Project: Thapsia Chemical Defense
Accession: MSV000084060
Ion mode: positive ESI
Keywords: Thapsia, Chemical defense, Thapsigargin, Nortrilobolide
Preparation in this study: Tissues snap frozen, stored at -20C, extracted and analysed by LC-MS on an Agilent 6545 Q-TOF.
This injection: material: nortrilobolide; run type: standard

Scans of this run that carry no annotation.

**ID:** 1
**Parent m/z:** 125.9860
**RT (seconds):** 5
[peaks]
	{40.969, 1000}
	{66.335, 169}
	{85.245, 58}
END

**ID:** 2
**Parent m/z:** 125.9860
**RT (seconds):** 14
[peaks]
	{55.934, 127}
	{57.934, 116}
	{84.960, 1000}
	{85.009, 31}
	{85.016, 20}
	{85.048, 20}
END

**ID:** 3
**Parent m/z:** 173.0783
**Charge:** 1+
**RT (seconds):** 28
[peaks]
	{55.933, 80}
	{55.948, 15}
	{74.096, 105}
	{84.080, 111}
	{173.078, 1000}
END

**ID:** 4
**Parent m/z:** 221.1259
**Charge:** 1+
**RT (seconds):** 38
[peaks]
	{54.417, 310}
	{93.058, 1000}
END

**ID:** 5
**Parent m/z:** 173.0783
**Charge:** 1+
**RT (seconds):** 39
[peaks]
	{43.017, 1000}
END

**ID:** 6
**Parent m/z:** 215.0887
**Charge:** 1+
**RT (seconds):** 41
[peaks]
	{56.934, 88}
	{100.074, 148}
	{115.094, 202}
	{115.134, 15}
	{122.972, 76}
	{129.174, 57}
	{161.953, 10}
	{168.978, 124}
	{215.089, 1000}
END

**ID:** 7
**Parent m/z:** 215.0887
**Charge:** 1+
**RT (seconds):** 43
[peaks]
	{64.995, 176}
	{85.943, 95}
	{96.958, 87}
	{97.958, 146}
	{100.076, 94}
	{101.938, 135}
	{102.077, 92}
	{111.039, 40}
	{112.073, 151}
	{114.090, 418}
	{114.144, 37}
	{116.096, 180}
	{123.946, 127}
	{124.991, 192}
	{125.014, 36}
	{129.053, 257}
	{152.963, 99}
	{215.089, 1000}
END

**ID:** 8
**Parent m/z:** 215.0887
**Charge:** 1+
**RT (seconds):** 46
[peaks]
	{60.043, 160}
	{60.071, 8}
	{86.955, 151}
	{113.967, 9}
	{114.090, 67}
	{116.106, 117}
	{116.122, 30}
	{116.146, 10}
	{133.924, 120}
	{133.958, 16}
	{133.973, 9}
	{134.034, 6}
	{215.088, 1000}
END

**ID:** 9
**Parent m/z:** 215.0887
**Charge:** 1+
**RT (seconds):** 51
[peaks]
	{60.044, 115}
	{61.039, 18}
	{92.900, 45}
	{92.911, 16}
	{100.075, 121}
	{100.104, 16}
	{100.124, 7}
	{115.094, 179}
	{124.967, 13}
	{153.065, 8}
	{171.032, 82}
	{171.042, 31}
	{174.072, 119}
	{174.133, 10}
	{215.088, 1000}
END

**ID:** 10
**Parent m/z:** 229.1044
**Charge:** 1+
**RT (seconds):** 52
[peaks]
	{83.013, 999}
	{83.034, 82}
	{83.057, 34}
	{100.075, 1000}
	{100.114, 71}
	{137.985, 315}
	{180.899, 84}
END

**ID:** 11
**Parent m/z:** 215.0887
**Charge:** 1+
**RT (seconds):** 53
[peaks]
	{60.044, 1000}
	{60.081, 31}
	{85.943, 117}
	{85.956, 18}
	{96.936, 109}
	{100.991, 129}
	{101.016, 11}
	{114.090, 177}
	{140.917, 79}
	{168.009, 170}
	{168.057, 11}
	{183.059, 59}
	{215.087, 849}
END

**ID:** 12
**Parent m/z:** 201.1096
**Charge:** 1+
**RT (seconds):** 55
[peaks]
	{65.038, 79}
	{74.970, 83}
	{100.083, 62}
	{101.078, 281}
	{160.966, 248}
	{201.109, 1000}
END

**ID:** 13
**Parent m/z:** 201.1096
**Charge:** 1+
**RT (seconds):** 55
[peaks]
	{51.939, 533}
	{102.083, 1000}
	{102.136, 30}
	{127.968, 100}
END

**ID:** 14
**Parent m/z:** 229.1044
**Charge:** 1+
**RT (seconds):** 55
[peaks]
	{56.057, 293}
	{57.069, 1000}
	{60.953, 138}
	{98.088, 313}
	{114.112, 232}
END

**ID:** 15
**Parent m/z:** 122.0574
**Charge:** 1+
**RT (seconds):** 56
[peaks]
	{56.963, 93}
	{61.010, 792}
	{61.048, 117}
	{62.929, 292}
	{78.041, 784}
	{78.075, 96}
	{81.938, 1000}
	{81.976, 60}
	{81.994, 27}
	{122.058, 980}
END

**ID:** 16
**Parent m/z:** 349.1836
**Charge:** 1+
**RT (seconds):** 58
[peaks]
	{84.959, 1000}
	{84.984, 91}
	{156.885, 40}
	{177.100, 193}
END

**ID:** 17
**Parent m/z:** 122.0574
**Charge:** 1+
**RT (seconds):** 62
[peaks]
	{47.168, 248}
	{55.933, 1000}
END

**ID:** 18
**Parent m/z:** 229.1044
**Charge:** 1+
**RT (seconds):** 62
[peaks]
	{58.960, 156}
	{102.101, 66}
	{144.061, 218}
	{150.967, 46}
	{165.000, 252}
	{165.048, 18}
	{211.091, 198}
	{229.105, 1000}
END

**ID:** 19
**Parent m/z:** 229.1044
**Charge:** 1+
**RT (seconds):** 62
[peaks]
	{74.952, 1000}
	{74.967, 207}
	{74.985, 88}
	{75.000, 58}
	{77.038, 465}
	{152.002, 173}
END

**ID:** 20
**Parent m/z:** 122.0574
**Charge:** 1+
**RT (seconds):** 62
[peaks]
	{59.047, 259}
	{84.958, 1000}
	{85.006, 61}
	{94.073, 363}
	{95.954, 100}
	{105.070, 681}
	{105.123, 31}
	{105.134, 26}
	{122.057, 335}
END

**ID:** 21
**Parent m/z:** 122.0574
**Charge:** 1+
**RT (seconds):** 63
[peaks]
	{44.013, 331}
	{49.933, 32}
	{51.022, 1000}
	{51.060, 47}
	{55.934, 592}
	{55.971, 33}
	{81.938, 833}
END

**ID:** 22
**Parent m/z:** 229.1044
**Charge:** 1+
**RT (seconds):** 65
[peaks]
	{226.243, 32}
	{229.104, 1000}
END

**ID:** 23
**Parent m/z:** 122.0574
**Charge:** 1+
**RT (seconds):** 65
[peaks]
	{44.088, 1000}
	{55.932, 967}
	{60.874, 865}
	{81.285, 866}
END

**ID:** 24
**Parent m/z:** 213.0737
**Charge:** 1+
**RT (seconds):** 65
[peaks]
	{45.032, 285}
	{55.933, 341}
	{56.963, 200}
	{62.996, 158}
	{84.960, 254}
	{84.987, 39}
	{85.945, 559}
	{96.962, 920}
	{100.075, 592}
	{100.093, 124}
	{114.090, 1000}
	{114.145, 18}
	{124.963, 134}
END

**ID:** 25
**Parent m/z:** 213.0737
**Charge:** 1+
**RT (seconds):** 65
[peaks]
	{55.934, 1000}
	{55.981, 16}
	{56.942, 374}
	{56.970, 16}
	{58.028, 406}
	{58.042, 53}
	{58.063, 20}
	{84.959, 799}
	{84.996, 53}
	{85.071, 75}
	{100.074, 219}
	{106.954, 172}
	{120.952, 130}
	{134.892, 60}
	{135.859, 231}
	{135.900, 16}
END

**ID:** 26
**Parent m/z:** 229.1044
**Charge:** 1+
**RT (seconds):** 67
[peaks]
	{59.889, 22}
	{72.938, 1000}
	{72.961, 115}
	{72.975, 58}
	{81.032, 873}
	{166.918, 54}
END

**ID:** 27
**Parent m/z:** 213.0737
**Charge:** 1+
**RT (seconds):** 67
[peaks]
	{55.934, 1000}
	{62.999, 572}
	{84.961, 927}
	{84.994, 72}
	{85.009, 51}
	{85.943, 408}
	{96.959, 921}
	{97.006, 37}
	{97.023, 24}
	{99.943, 526}
	{99.972, 38}
	{101.937, 151}
	{114.090, 152}
	{124.955, 300}
	{126.943, 87}
	{152.877, 75}
	{152.890, 33}
	{213.073, 138}
END

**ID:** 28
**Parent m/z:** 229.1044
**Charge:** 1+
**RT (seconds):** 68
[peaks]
	{45.033, 44}
	{98.059, 139}
	{98.092, 7}
	{98.102, 10}
	{98.974, 141}
	{99.010, 8}
	{107.084, 37}
	{208.059, 6}
	{229.104, 1000}
END

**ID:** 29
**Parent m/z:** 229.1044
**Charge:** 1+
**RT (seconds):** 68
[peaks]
	{41.037, 462}
	{45.032, 171}
	{54.946, 155}
	{93.032, 1000}
	{93.068, 43}
END

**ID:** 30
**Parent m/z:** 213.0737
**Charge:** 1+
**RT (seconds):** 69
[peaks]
	{40.969, 586}
	{55.933, 852}
	{55.960, 36}
	{55.971, 57}
	{56.942, 315}
	{62.999, 412}
	{80.947, 80}
	{84.959, 1000}
	{86.918, 461}
	{86.951, 281}
	{87.003, 28}
	{104.956, 240}
	{194.143, 77}
	{194.177, 26}
END

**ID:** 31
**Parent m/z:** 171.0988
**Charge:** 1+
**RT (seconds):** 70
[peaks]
	{44.961, 922}
	{44.978, 126}
	{44.994, 41}
	{53.939, 313}
	{54.946, 820}
	{54.987, 34}
	{60.987, 1000}
	{61.028, 67}
	{88.981, 960}
	{89.032, 22}
	{140.819, 181}
	{140.848, 26}
END

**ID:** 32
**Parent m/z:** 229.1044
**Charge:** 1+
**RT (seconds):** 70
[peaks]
	{47.533, 126}
	{47.542, 26}
	{74.552, 23}
	{114.918, 120}
	{229.106, 1000}
END

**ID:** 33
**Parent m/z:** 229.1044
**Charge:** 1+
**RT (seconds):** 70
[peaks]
	{41.037, 1000}
	{84.959, 225}
	{100.552, 87}
	{197.837, 187}
END

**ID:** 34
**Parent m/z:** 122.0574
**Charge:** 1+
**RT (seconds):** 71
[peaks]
	{77.039, 749}
	{77.075, 50}
	{80.048, 1000}
	{80.077, 71}
	{122.060, 626}
END

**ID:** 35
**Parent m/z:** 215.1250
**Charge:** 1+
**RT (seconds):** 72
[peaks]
	{96.961, 338}
	{96.985, 28}
	{97.012, 16}
	{97.050, 61}
	{97.944, 481}
	{102.940, 742}
	{102.978, 34}
	{116.107, 362}
	{215.127, 1000}
END

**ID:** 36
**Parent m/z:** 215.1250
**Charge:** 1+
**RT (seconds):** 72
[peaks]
	{55.934, 1000}
	{55.962, 30}
	{56.942, 454}
	{64.997, 480}
	{65.018, 37}
	{83.927, 730}
	{83.949, 76}
	{83.977, 34}
	{97.944, 284}
	{100.931, 840}
	{100.956, 85}
	{100.985, 38}
	{101.060, 34}
END

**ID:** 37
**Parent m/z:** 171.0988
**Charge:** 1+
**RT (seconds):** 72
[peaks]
	{42.034, 59}
	{83.048, 77}
	{88.073, 60}
	{88.980, 51}
	{94.964, 328}
	{94.982, 46}
	{98.058, 167}
	{98.118, 14}
	{115.964, 122}
	{115.987, 18}
	{128.943, 104}
	{129.980, 25}
	{130.009, 174}
	{130.071, 10}
	{130.106, 16}
	{152.979, 106}
	{153.831, 19}
	{171.097, 1000}
END

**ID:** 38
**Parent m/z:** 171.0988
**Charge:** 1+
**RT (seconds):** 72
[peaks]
	{43.017, 737}
	{53.965, 20}
	{54.946, 737}
	{54.985, 44}
	{54.995, 20}
	{60.985, 186}
	{69.060, 71}
	{83.950, 756}
	{83.989, 17}
	{88.951, 212}
	{88.980, 1000}
	{89.013, 26}
	{94.965, 338}
	{94.997, 41}
	{130.004, 116}
END

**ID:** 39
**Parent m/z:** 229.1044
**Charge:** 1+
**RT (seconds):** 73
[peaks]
	{56.963, 610}
	{60.045, 1000}
	{84.984, 427}
	{96.936, 859}
	{96.966, 45}
	{143.108, 146}
	{177.068, 201}
	{177.105, 56}
END

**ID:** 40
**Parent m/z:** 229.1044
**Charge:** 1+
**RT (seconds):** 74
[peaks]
	{43.016, 1000}
	{43.050, 94}
	{130.158, 432}
	{150.824, 112}
END

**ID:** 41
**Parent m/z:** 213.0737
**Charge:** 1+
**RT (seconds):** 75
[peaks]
	{74.953, 913}
	{74.976, 114}
	{83.927, 538}
	{84.954, 686}
	{84.981, 63}
	{85.944, 316}
	{86.951, 390}
	{95.967, 730}
	{95.991, 74}
	{101.948, 502}
	{101.979, 70}
	{101.993, 43}
	{124.953, 947}
	{124.975, 102}
	{126.056, 331}
	{139.964, 1000}
	{140.025, 98}
	{213.072, 718}
END

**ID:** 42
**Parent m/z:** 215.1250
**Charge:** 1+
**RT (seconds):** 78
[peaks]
	{45.033, 197}
	{71.961, 76}
	{71.979, 11}
	{97.962, 292}
	{98.014, 19}
	{98.079, 33}
	{101.940, 163}
	{106.078, 140}
	{106.100, 10}
	{111.040, 243}
	{111.072, 28}
	{137.021, 109}
	{215.126, 1000}
END

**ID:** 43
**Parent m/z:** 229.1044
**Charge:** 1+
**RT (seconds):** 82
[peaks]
	{42.032, 564}
	{43.017, 1000}
	{62.999, 996}
	{63.040, 48}
	{83.002, 302}
	{83.030, 53}
END

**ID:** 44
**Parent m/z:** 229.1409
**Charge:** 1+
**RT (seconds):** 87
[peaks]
	{43.018, 37}
	{43.053, 64}
	{56.965, 317}
	{56.994, 10}
	{71.047, 104}
	{84.053, 56}
	{106.072, 18}
	{109.063, 51}
	{161.081, 65}
	{174.982, 33}
	{187.112, 49}
	{196.084, 23}
	{229.142, 1000}
END

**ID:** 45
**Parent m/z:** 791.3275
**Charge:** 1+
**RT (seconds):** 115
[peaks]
	{341.173, 32}
	{385.163, 1000}
	{386.165, 39}
	{429.152, 217}
	{791.325, 371}
END

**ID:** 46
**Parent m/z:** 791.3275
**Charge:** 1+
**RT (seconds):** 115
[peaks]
	{341.172, 103}
	{385.163, 1000}
	{386.166, 44}
	{429.152, 197}
END

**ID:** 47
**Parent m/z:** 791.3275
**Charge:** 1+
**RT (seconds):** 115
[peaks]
	{297.182, 58}
	{341.172, 1000}
	{342.176, 44}
	{385.162, 763}
	{386.165, 31}
	{429.152, 114}
END

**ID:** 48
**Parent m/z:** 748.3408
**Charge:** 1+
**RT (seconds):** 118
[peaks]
	{193.050, 10}
	{297.183, 80}
	{298.186, 37}
	{341.173, 958}
	{341.266, 24}
	{342.176, 1000}
	{342.268, 33}
	{343.180, 21}
	{385.163, 821}
	{385.260, 20}
	{386.166, 819}
	{386.260, 18}
	{387.138, 17}
	{387.168, 52}
END

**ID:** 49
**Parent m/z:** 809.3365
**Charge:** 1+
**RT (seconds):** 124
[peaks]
	{341.172, 55}
	{383.145, 19}
	{384.148, 22}
	{385.126, 33}
	{385.162, 1000}
	{386.165, 25}
	{447.163, 729}
	{448.166, 78}
	{449.173, 39}
	{809.336, 121}
END

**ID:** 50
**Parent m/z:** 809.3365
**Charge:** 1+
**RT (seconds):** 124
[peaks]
	{83.049, 69}
	{84.053, 13}
	{89.060, 11}
	{93.070, 11}
	{111.005, 13}
	{111.041, 161}
	{209.081, 90}
	{215.068, 50}
	{291.126, 19}
	{292.128, 10}
	{303.084, 43}
	{341.172, 1000}
	{342.175, 41}
	{347.110, 80}
	{348.113, 15}
	{385.127, 37}
	{385.163, 139}
	{447.163, 65}
END

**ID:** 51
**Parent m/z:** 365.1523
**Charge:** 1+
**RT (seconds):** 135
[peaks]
	{143.086, 46}
	{147.080, 43}
	{161.095, 84}
	{173.094, 45}
	{189.091, 55}
	{213.092, 37}
	{214.024, 87}
	{215.032, 1000}
	{215.106, 133}
	{217.087, 36}
	{231.102, 52}
	{233.080, 34}
	{241.086, 31}
	{249.112, 33}
	{251.090, 28}
	{259.096, 55}
	{277.107, 241}
	{321.134, 96}
END

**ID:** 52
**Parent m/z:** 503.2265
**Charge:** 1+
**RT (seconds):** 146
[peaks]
	{83.010, 469}
	{111.005, 103}
	{111.041, 1000}
	{111.095, 34}
	{112.045, 24}
	{142.079, 28}
	{157.101, 592}
	{179.083, 534}
	{239.104, 59}
	{239.144, 24}
	{245.116, 38}
	{249.089, 910}
	{250.092, 34}
	{267.099, 86}
	{267.134, 46}
	{327.157, 71}
	{355.151, 82}
	{415.174, 23}
END

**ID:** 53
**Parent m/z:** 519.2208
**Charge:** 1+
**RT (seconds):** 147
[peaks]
	{111.006, 43}
	{111.041, 121}
	{195.077, 1000}
	{195.148, 26}
	{196.082, 42}
	{215.102, 17}
	{227.105, 28}
	{255.099, 274}
	{269.117, 17}
	{283.073, 17}
	{283.130, 216}
	{329.138, 22}
	{343.151, 592}
	{344.154, 17}
	{359.152, 23}
	{371.146, 255}
	{431.169, 204}
	{519.218, 199}
END

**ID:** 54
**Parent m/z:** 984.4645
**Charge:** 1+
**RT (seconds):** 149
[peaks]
	{83.011, 56}
	{111.004, 40}
	{111.041, 215}
	{179.082, 153}
	{180.086, 112}
	{239.105, 40}
	{249.090, 153}
	{267.099, 97}
	{267.135, 96}
	{268.101, 62}
	{327.157, 1000}
	{328.160, 478}
	{355.151, 220}
	{356.156, 58}
	{415.173, 51}
	{416.177, 48}
	{503.225, 603}
	{504.228, 579}
END

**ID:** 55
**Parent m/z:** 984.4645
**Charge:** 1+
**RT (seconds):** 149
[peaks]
	{83.010, 412}
	{111.005, 167}
	{111.041, 1000}
	{157.101, 252}
	{158.105, 70}
	{179.084, 570}
	{180.085, 264}
	{239.105, 58}
	{249.089, 724}
	{250.091, 308}
	{267.099, 162}
	{267.136, 141}
	{327.156, 286}
	{328.160, 134}
	{355.149, 81}
	{356.156, 69}
	{415.171, 62}
	{504.198, 57}
END

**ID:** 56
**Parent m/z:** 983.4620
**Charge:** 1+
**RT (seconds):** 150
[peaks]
	{111.041, 35}
	{179.083, 11}
	{249.087, 24}
	{267.099, 23}
	{267.134, 22}
	{327.156, 180}
	{355.152, 48}
	{415.173, 30}
	{503.225, 1000}
	{503.334, 29}
	{504.229, 35}
	{983.459, 176}
END

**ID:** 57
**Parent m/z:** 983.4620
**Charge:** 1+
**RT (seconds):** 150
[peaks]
	{83.010, 72}
	{111.041, 215}
	{157.101, 17}
	{179.083, 204}
	{249.088, 212}
	{250.091, 15}
	{267.099, 77}
	{267.135, 113}
	{327.156, 1000}
	{327.248, 27}
	{328.158, 52}
	{355.151, 202}
	{356.154, 24}
	{415.172, 110}
	{503.225, 763}
	{503.337, 18}
	{504.197, 24}
	{504.229, 31}
END

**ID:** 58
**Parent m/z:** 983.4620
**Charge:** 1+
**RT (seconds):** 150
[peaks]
	{83.010, 486}
	{111.005, 82}
	{111.041, 1000}
	{157.101, 324}
	{179.082, 710}
	{180.086, 54}
	{193.081, 43}
	{239.104, 170}
	{249.088, 820}
	{250.092, 80}
	{267.098, 59}
	{267.135, 99}
	{327.155, 460}
	{355.151, 65}
	{415.208, 54}
	{458.228, 37}
	{473.280, 33}
	{503.187, 30}
END

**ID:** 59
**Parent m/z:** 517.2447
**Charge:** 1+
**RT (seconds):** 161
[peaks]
	{83.010, 126}
	{111.005, 55}
	{111.041, 490}
	{157.101, 94}
	{179.083, 401}
	{180.086, 11}
	{239.105, 51}
	{249.089, 484}
	{250.092, 16}
	{267.099, 149}
	{267.135, 102}
	{327.157, 1000}
	{328.160, 39}
	{355.151, 134}
	{415.172, 55}
	{517.240, 113}
END

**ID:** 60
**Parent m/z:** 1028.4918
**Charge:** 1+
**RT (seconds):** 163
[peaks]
	{83.010, 174}
	{111.005, 111}
	{111.041, 496}
	{157.101, 110}
	{179.083, 279}
	{180.086, 67}
	{195.078, 1000}
	{196.081, 371}
	{249.089, 270}
	{250.091, 111}
	{255.099, 146}
	{256.102, 73}
	{283.130, 100}
	{327.156, 167}
	{328.160, 80}
	{343.151, 155}
	{344.154, 81}
	{371.146, 90}
END

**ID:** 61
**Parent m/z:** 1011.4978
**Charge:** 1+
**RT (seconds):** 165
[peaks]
	{83.010, 329}
	{111.005, 91}
	{111.041, 873}
	{142.078, 11}
	{157.101, 339}
	{158.104, 11}
	{179.083, 792}
	{180.086, 17}
	{239.104, 77}
	{249.088, 1000}
	{250.092, 23}
	{267.099, 152}
	{267.134, 111}
	{327.156, 613}
	{328.159, 22}
	{355.151, 121}
	{415.172, 44}
END

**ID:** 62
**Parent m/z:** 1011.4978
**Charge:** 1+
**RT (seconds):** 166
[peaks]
	{83.010, 36}
	{111.005, 14}
	{111.041, 135}
	{157.100, 20}
	{179.083, 141}
	{239.104, 24}
	{249.089, 196}
	{267.100, 93}
	{267.134, 71}
	{327.157, 998}
	{328.160, 28}
	{355.152, 223}
	{415.172, 86}
	{517.241, 1000}
	{518.244, 43}
END

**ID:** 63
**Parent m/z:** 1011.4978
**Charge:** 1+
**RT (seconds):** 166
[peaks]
	{83.010, 355}
	{83.057, 14}
	{111.005, 81}
	{111.041, 944}
	{157.101, 309}
	{179.083, 792}
	{179.149, 26}
	{180.087, 25}
	{239.104, 79}
	{249.088, 1000}
	{250.093, 12}
	{267.099, 207}
	{267.134, 93}
	{327.157, 539}
	{328.159, 29}
	{355.151, 97}
	{415.172, 34}
	{517.242, 13}
END

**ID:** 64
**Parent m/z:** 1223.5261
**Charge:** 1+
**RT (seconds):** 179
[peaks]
	{83.049, 29}
	{213.090, 21}
	{231.101, 31}
	{237.088, 32}
	{259.095, 19}
	{281.115, 51}
	{293.115, 26}
	{369.131, 36}
	{387.143, 28}
	{457.183, 85}
	{469.183, 151}
	{517.203, 34}
	{529.204, 30}
	{557.237, 73}
	{569.235, 140}
	{617.257, 470}
	{629.256, 1000}
	{630.260, 47}
END

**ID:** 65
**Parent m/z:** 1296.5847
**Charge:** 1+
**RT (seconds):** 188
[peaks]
	{185.100, 13}
	{231.101, 24}
	{573.263, 28}
	{574.270, 34}
	{629.257, 677}
	{629.383, 14}
	{630.261, 636}
	{630.385, 15}
	{631.272, 94}
	{688.302, 18}
	{688.853, 13}
	{689.315, 944}
	{689.444, 21}
	{689.494, 12}
	{690.318, 1000}
	{690.452, 38}
	{690.536, 12}
	{691.320, 23}
END

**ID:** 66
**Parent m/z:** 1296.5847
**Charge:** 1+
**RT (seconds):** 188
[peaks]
	{83.049, 82}
	{143.085, 129}
	{161.097, 82}
	{259.097, 88}
	{277.108, 84}
	{469.182, 110}
	{513.246, 118}
	{514.250, 120}
	{569.233, 81}
	{570.241, 82}
	{573.268, 965}
	{574.271, 508}
	{629.257, 998}
	{630.260, 911}
	{631.275, 123}
	{689.314, 844}
	{690.318, 1000}
	{691.320, 79}
END

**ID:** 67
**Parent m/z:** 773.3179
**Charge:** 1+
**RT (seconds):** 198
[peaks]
	{297.183, 28}
	{341.173, 481}
	{342.176, 17}
	{367.152, 72}
	{385.163, 1000}
	{386.165, 30}
	{429.152, 107}
END

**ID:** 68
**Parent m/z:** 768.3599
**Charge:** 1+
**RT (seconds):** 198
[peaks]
	{197.133, 685}
	{209.096, 186}
	{211.111, 176}
	{211.148, 976}
	{225.127, 131}
	{239.143, 454}
	{255.102, 162}
	{255.137, 150}
	{257.154, 179}
	{267.138, 148}
	{269.117, 357}
	{271.169, 1000}
	{283.133, 854}
	{285.148, 400}
	{313.143, 170}
	{317.175, 163}
	{329.139, 354}
	{357.133, 247}
END

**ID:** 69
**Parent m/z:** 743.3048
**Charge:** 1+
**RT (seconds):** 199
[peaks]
	{171.101, 14}
	{260.101, 15}
	{337.141, 105}
	{341.171, 107}
	{355.152, 40}
	{385.163, 532}
	{385.263, 12}
	{399.142, 1000}
	{399.241, 20}
	{399.264, 11}
	{400.143, 27}
	{435.159, 11}
	{585.267, 11}
	{699.315, 25}
	{743.304, 932}
END

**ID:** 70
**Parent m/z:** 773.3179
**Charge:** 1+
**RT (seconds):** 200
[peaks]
	{341.172, 159}
	{367.152, 80}
	{385.163, 1000}
	{386.165, 39}
	{429.152, 726}
	{430.155, 25}
	{729.323, 30}
	{773.313, 490}
END

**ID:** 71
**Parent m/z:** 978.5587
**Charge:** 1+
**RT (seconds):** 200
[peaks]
	{211.147, 51}
	{239.142, 43}
	{257.153, 51}
	{271.169, 1000}
	{271.249, 33}
	{283.132, 219}
	{285.147, 57}
	{299.163, 66}
	{301.143, 91}
	{313.143, 54}
	{315.159, 159}
	{317.175, 301}
	{329.137, 87}
	{343.153, 40}
	{345.169, 265}
	{357.133, 607}
	{361.165, 75}
	{389.158, 172}
END

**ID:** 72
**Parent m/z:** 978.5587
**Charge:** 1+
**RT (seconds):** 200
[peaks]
	{197.132, 137}
	{211.148, 267}
	{239.143, 173}
	{257.154, 68}
	{267.137, 51}
	{269.116, 104}
	{271.169, 1000}
	{283.133, 390}
	{285.149, 103}
	{299.163, 63}
	{301.142, 53}
	{311.127, 69}
	{313.143, 92}
	{315.158, 138}
	{317.176, 64}
	{329.138, 73}
	{345.168, 54}
	{357.133, 259}
END

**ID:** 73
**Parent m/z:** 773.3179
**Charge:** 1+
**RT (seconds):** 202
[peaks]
	{341.172, 171}
	{367.151, 55}
	{385.163, 1000}
	{386.165, 37}
	{411.141, 13}
	{429.152, 741}
	{430.155, 32}
	{729.324, 25}
	{773.314, 416}
END

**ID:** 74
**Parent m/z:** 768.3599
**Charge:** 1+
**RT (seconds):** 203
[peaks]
	{197.131, 41}
	{211.148, 91}
	{239.143, 68}
	{257.153, 46}
	{267.138, 26}
	{271.169, 1000}
	{271.250, 38}
	{272.173, 28}
	{273.184, 37}
	{283.132, 70}
	{285.148, 57}
	{299.164, 159}
	{301.144, 25}
	{313.143, 124}
	{317.175, 189}
	{345.169, 235}
	{357.133, 133}
	{389.158, 42}
END
